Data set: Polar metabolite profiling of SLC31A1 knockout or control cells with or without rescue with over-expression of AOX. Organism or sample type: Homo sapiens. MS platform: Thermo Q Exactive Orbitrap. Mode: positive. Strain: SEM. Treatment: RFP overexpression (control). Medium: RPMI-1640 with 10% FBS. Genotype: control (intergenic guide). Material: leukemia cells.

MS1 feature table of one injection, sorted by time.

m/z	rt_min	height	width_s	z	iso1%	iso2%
258.083	8.70	1.0e5	10	-	-	-
166.097	8.70	7.6e4	36	-	-	-
71.072	8.70	5.3e4	13	-	-	-
345.055	8.73	2.7e5	21	-	-	-
261.059	8.73	2.7e5	15	-	-	-
405.099	8.73	2.7e5	18	-	-	-
523.048	8.73	2.3e5	9	-	-	-
306.081	8.73	1.8e5	21	-	-	-
426.123	8.73	1.7e5	51	-	-	-
230.079	8.73	1.7e5	10	-	-	-
380.117	8.73	1.5e5	43	-	-	-
284.097	8.73	1.3e5	12	-	-	-
436.107	8.73	1.1e5	24	-	-	-
273.059	8.73	1.0e5	16	-	-	-
450.104	8.73	9.9e4	7	-	-	-
558.164	8.73	8.8e4	22	-	-	-
317.047	8.73	8.8e4	9	-	-	-
101.016	8.73	8.6e4	12	-	-	-
168.065	8.73	7.2e4	16	-	-	-
354.102	8.73	6.5e4	10	-	-	-
167.045	8.73	6.4e4	13	-	-	-
157.133	8.73	6.0e4	18	-	-	-
231.097	8.75	3.5e5	24	-	-	-
399.011	8.75	3.5e5	19	-	-	-
148.004	8.75	3.2e5	16	-	-	-
394.077	8.75	3.1e5	22	-	-	-
501.066	8.75	2.9e5	7	-	-	-
773.070	8.75	2.8e5	7	-	-	-
322.076	8.75	2.7e5	21	-	-	-
275.087	8.75	2.6e5	18	-	-	-
289.053	8.75	2.0e5	21	-	-	-
314.107	8.75	2.0e5	16	-	-	-
611.081	8.75	1.9e5	9	-	-	-
264.071	8.75	1.7e5	16	-	-	-
332.097	8.75	1.7e5	18	-	-	-
279.071	8.75	1.7e5	21	-	-	-
156.029	8.75	1.6e5	15	-	-	-
297.057	8.75	1.5e5	16	-	-	-
303.069	8.75	1.5e5	36	-	-	-
128.034	8.75	1.3e5	25	-	-	-
